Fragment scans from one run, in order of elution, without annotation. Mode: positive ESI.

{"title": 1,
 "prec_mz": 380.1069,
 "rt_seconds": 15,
 "Mz": [98.9733, 119.0172, 125.0166, 128.0208, 131.0153, 134.0216, 140.0209, 146.0215, 149.0267, 152.0214, 155.0269, 158.9951, 161.0273, 164.0320, 170.0325, 170.9964, 177.0052, 182.0324, 182.9943, 188.0910, 189.0054, 191.0377, 200.0429, 201.0054, 203.0512, 209.0478, 219.0159, 237.0274, 290.0754],
 "rel_int": [46, 42, 34, 33, 32, 34, 69, 59, 61, 76, 167, 168, 200, 49, 209, 36, 128, 118, 38, 31, 46, 526, 788, 70, 999, 111, 144, 33, 38]}

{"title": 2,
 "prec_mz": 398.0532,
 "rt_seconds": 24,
 "Mz": [134.0063, 139.0008, 140.0216, 142.0392, 143.0096, 143.0354, 144.0065, 145.0481, 151.0428, 153.0132, 156.9979, 158.9954, 161.0353, 162.0160, 167.9975, 176.0145, 177.0031, 184.0485, 185.0175, 187.0158, 188.0336, 189.0054, 190.9994, 197.0374, 199.0169, 203.0522, 205.0255, 212.0088, 215.0147, 216.0188, 217.0255, 220.0367, 229.0319, 231.0056, 259.0003, 290.9949],
 "rel_int": [64, 47, 41, 57, 62, 49, 54, 39, 39, 76, 47, 63, 61, 39, 56, 105, 53, 46, 80, 128, 50, 169, 39, 48, 120, 205, 88, 80, 999, 283, 76, 67, 49, 49, 54, 46]}

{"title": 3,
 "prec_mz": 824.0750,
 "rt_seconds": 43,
 "Mz": [203.0517, 204.0541, 643.9031, 644.0105, 645.0065],
 "rel_int": [558, 50, 36, 999, 151]}

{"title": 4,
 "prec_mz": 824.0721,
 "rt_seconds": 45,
 "Mz": [203.0515, 204.0551, 644.0112, 645.0128],
 "rel_int": [582, 34, 999, 169]}

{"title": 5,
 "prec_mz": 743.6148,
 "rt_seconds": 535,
 "Mz": [195.0011, 306.2828, 308.2959, 439.3699, 575.5126, 599.4991, 600.5103, 605.5498, 743.6164],
 "rel_int": [51, 54, 119, 59, 95, 54, 55, 105, 999]}

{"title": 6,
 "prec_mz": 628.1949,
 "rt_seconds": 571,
 "Mz": [73.0452, 149.0454, 167.0538, 207.0288, 223.0621, 224.0638, 225.0420, 226.0424, 266.9990, 268.0002, 268.9870, 281.0486, 282.0515, 285.0090, 286.0090, 287.0057, 297.0794, 299.0617, 300.0638, 301.0618, 303.0171, 341.0152, 355.0700, 356.0691, 357.0679, 358.0673, 359.0283, 360.0258, 361.0267, 371.1018, 372.0995, 373.0799, 429.0856, 430.0929, 431.0894, 445.1218],
 "rel_int": [44, 57, 67, 62, 514, 107, 213, 39, 113, 37, 31, 170, 31, 333, 75, 49, 67, 481, 120, 54, 31, 80, 999, 356, 184, 47, 257, 48, 54, 216, 85, 66, 89, 40, 37, 38]}

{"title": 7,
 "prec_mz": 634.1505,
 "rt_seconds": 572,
 "Mz": [223.0625, 224.0614, 225.0568, 226.0669, 227.0393, 283.0506, 286.0102, 287.0031, 299.0602, 300.0644, 302.0604, 355.0702, 356.0736, 357.0630, 358.0721, 359.0656, 361.0278, 372.1042, 373.0970, 374.0930, 634.1499],
 "rel_int": [65, 34, 70, 28, 48, 24, 25, 31, 51, 44, 46, 38, 60, 131, 50, 35, 27, 33, 34, 34, 999]}

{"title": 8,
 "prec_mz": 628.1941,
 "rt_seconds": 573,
 "Mz": [73.0457, 75.0434, 91.0556, 149.0414, 167.0529, 223.0632, 224.0634, 225.0434, 226.0464, 227.0386, 266.9981, 267.9967, 281.0489, 283.0366, 285.0096, 286.0110, 297.0777, 299.0609, 300.0621, 301.0580, 303.0195, 341.0156, 342.0194, 355.0702, 356.0690, 357.0677, 359.0281, 360.0246, 361.0218, 371.1000, 372.0918, 373.0927, 429.0889, 430.1003, 445.1157],
 "rel_int": [90, 35, 45, 107, 141, 651, 136, 241, 53, 63, 128, 46, 136, 34, 454, 103, 41, 490, 131, 59, 59, 93, 38, 999, 351, 173, 314, 80, 43, 206, 61, 78, 80, 37, 45]}

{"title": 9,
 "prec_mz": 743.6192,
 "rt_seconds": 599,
 "Mz": [163.1478, 184.0743, 265.2531, 284.8123, 308.2971, 439.3810, 440.3831, 461.1959, 461.3647, 465.3983, 575.4928, 577.5211, 599.5095, 600.5086, 601.5187, 603.5324, 604.5386, 605.5486, 606.5546, 741.4977, 743.6190],
 "rel_int": [49, 55, 73, 51, 96, 99, 64, 53, 53, 57, 72, 70, 54, 62, 200, 183, 68, 247, 67, 50, 999]}

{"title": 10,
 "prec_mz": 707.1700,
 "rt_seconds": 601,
 "Mz": [73.0489, 167.0550, 223.0625, 224.0708, 225.0462, 281.0488, 283.0482, 285.0090, 286.0098, 287.0094, 287.9994, 299.0631, 300.0612, 301.0587, 341.0122, 343.0193, 355.0680, 356.0667, 357.0670, 358.0659, 359.0260, 360.0283, 361.0282, 371.0988, 372.0983, 373.0956, 375.0853, 429.0907, 431.0858, 705.4504, 707.1686],
 "rel_int": [22, 41, 134, 29, 51, 34, 34, 55, 42, 70, 23, 54, 36, 41, 23, 23, 110, 113, 168, 58, 61, 38, 96, 30, 36, 44, 24, 27, 34, 24, 999]}

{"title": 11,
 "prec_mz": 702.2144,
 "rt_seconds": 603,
 "Mz": [73.0462, 97.0998, 149.0445, 167.0569, 223.0635, 224.0643, 225.0422, 226.0463, 267.0003, 281.0522, 282.0534, 285.0090, 286.0077, 297.0797, 299.0611, 300.0630, 301.0605, 341.0172, 342.0193, 355.0695, 356.0717, 357.0709, 359.0270, 360.0274, 361.0257, 371.0984, 372.0989, 373.0932, 429.0903, 430.0938, 431.0868, 445.1168, 601.5193, 603.5367, 604.5374, 605.5436],
 "rel_int": [48, 40, 51, 54, 440, 88, 165, 47, 84, 155, 66, 359, 64, 126, 547, 195, 106, 100, 58, 999, 362, 188, 406, 128, 77, 266, 110, 78, 185, 48, 64, 70, 87, 223, 120, 69]}

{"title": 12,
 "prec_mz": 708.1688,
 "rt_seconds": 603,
 "Mz": [223.0638, 299.0638, 300.0580, 355.0731, 356.0716, 357.0696, 358.0671, 359.0617, 360.0263, 705.4478, 708.1708],
 "rel_int": [52, 54, 50, 49, 90, 62, 73, 51, 38, 43, 999]}

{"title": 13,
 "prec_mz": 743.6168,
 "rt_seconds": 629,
 "Mz": [73.0438, 149.0422, 167.0531, 221.0836, 225.0432, 226.0408, 239.0945, 240.0967, 281.0506, 285.0034, 299.0600, 300.0645, 301.0603, 308.2927, 341.0135, 342.0176, 344.9757, 355.0683, 356.0738, 357.0661, 359.0286, 360.0305, 361.0268, 415.0393, 416.0341, 417.0352, 429.0887, 437.3617, 439.3741, 459.3419, 461.3593, 599.5053, 603.5352, 605.5511, 606.5502, 743.6177],
 "rel_int": [46, 178, 140, 85, 118, 43, 133, 55, 175, 43, 388, 131, 112, 36, 92, 62, 56, 81, 41, 43, 294, 54, 49, 192, 63, 62, 59, 43, 48, 32, 50, 50, 39, 104, 46, 999]}

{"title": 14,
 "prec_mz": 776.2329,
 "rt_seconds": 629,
 "Mz": [149.0439, 167.0539, 184.0714, 223.0623, 224.0680, 225.0414, 267.0009, 281.0495, 285.0084, 286.0106, 297.0811, 299.0608, 300.0584, 301.0614, 341.0162, 355.0696, 356.0703, 357.0669, 358.0659, 359.0261, 360.0263, 361.0287, 371.1003, 372.1029, 373.0906, 415.0327, 429.0882, 430.0907, 431.0820, 445.1184, 446.1192, 447.1150],
 "rel_int": [72, 50, 427, 282, 59, 89, 38, 174, 243, 37, 114, 447, 114, 47, 79, 999, 341, 178, 44, 368, 113, 58, 247, 108, 95, 44, 219, 86, 48, 75, 40, 36]}

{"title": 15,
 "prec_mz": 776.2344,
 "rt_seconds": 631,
 "Mz": [73.0462, 149.0435, 167.0521, 184.0714, 223.0634, 224.0639, 225.0415, 239.0950, 266.9966, 281.0502, 282.0493, 285.0082, 297.0821, 299.0608, 300.0619, 301.0590, 341.0191, 342.0184, 343.0120, 355.0689, 356.0677, 357.0660, 359.0273, 360.0275, 361.0289, 371.1022, 372.1004, 373.0903, 429.0865, 430.0921, 431.0862, 445.1175, 446.1169, 503.1042],
 "rel_int": [60, 91, 66, 412, 316, 80, 136, 42, 49, 150, 39, 258, 124, 487, 130, 73, 114, 35, 31, 999, 204, 145, 388, 56, 57, 309, 119, 46, 188, 85, 56, 89, 41, 34]}

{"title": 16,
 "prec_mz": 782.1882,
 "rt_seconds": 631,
 "Mz": [167.0500, 184.0720, 185.0737, 224.0581, 285.0067, 299.0612, 300.0663, 301.0530, 302.0625, 343.0137, 355.0657, 356.0696, 357.0674, 358.0652, 359.0343, 360.0398, 361.0212, 362.0272, 371.1037, 372.1025, 373.0879, 374.1024, 431.0870, 432.0896, 780.5392, 782.1837],
 "rel_int": [48, 999, 70, 40, 32, 69, 40, 35, 35, 58, 86, 122, 126, 71, 42, 33, 70, 33, 33, 35, 33, 36, 46, 31, 44, 834]}

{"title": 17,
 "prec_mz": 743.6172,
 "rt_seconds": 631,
 "Mz": [149.0429, 167.0553, 221.0804, 225.0452, 239.0937, 281.0478, 285.0108, 299.0613, 300.0640, 301.0591, 341.0141, 355.0694, 356.0706, 359.0257, 361.0275, 415.0384, 461.3611, 466.3987, 599.5052, 605.5599, 743.6143],
 "rel_int": [135, 79, 75, 40, 101, 80, 56, 313, 103, 52, 76, 89, 56, 149, 45, 83, 68, 40, 35, 64, 999]}

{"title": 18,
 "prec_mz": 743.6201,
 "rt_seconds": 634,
 "Mz": [308.2911, 437.3698, 439.3714, 461.3546, 465.3976, 599.5089, 605.5502, 741.4390, 743.6182],
 "rel_int": [57, 47, 74, 43, 40, 74, 80, 60, 999]}

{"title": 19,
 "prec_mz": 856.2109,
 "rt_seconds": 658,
 "Mz": [223.0659, 284.9992, 299.0748, 300.0645, 301.0568, 355.0685, 356.0682, 357.0649, 358.0744, 359.0248, 359.0731, 360.0264, 361.0202, 362.0191, 371.1041, 372.0964, 373.0977, 374.0980, 430.0919, 431.0877, 432.0852, 717.5995, 718.5921, 743.6224, 795.6474, 796.6598, 856.2086],
 "rel_int": [101, 63, 97, 204, 113, 442, 278, 229, 146, 130, 74, 123, 73, 62, 88, 101, 95, 94, 90, 138, 89, 160, 69, 61, 109, 87, 999]}

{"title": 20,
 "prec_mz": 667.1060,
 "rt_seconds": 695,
 "Mz": [417.2459, 423.7632, 651.4313, 651.7847, 652.0957, 667.1027],
 "rel_int": [47, 45, 69, 54, 52, 999]}

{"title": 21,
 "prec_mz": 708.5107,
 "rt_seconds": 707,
 "Mz": [439.2067, 495.2652, 496.2701, 497.2759, 551.3288, 552.2720, 552.3292, 553.3386, 607.3918, 608.3926, 609.3993, 663.4495, 664.4568, 665.4637, 686.4573, 705.4752],
 "rel_int": [101, 650, 200, 71, 868, 35, 286, 91, 999, 392, 94, 690, 459, 84, 38, 53]}

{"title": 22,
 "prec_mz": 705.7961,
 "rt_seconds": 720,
 "Mz": [551.3254, 607.3931, 663.4472, 690.1333, 690.4680, 705.8016],
 "rel_int": [94, 148, 55, 113, 131, 999]}

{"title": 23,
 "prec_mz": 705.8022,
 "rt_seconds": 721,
 "Mz": [452.2749, 510.3209, 551.3278, 690.1374, 690.4626, 690.8041, 705.7972],
 "rel_int": [44, 49, 69, 43, 43, 55, 999]}

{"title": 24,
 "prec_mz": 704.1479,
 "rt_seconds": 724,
 "Mz": [481.3138, 690.1365, 690.4603, 690.7949],
 "rel_int": [506, 529, 999, 488]}

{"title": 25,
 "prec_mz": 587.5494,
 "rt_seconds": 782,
 "Mz": [587.4283, 587.5488],
 "rel_int": [15, 999]}

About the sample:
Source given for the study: food metagenome
Mass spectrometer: maXis
Method: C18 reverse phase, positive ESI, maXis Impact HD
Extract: ethanol-water
Material: food
Project: GFOP - Food - Plate1-26;28
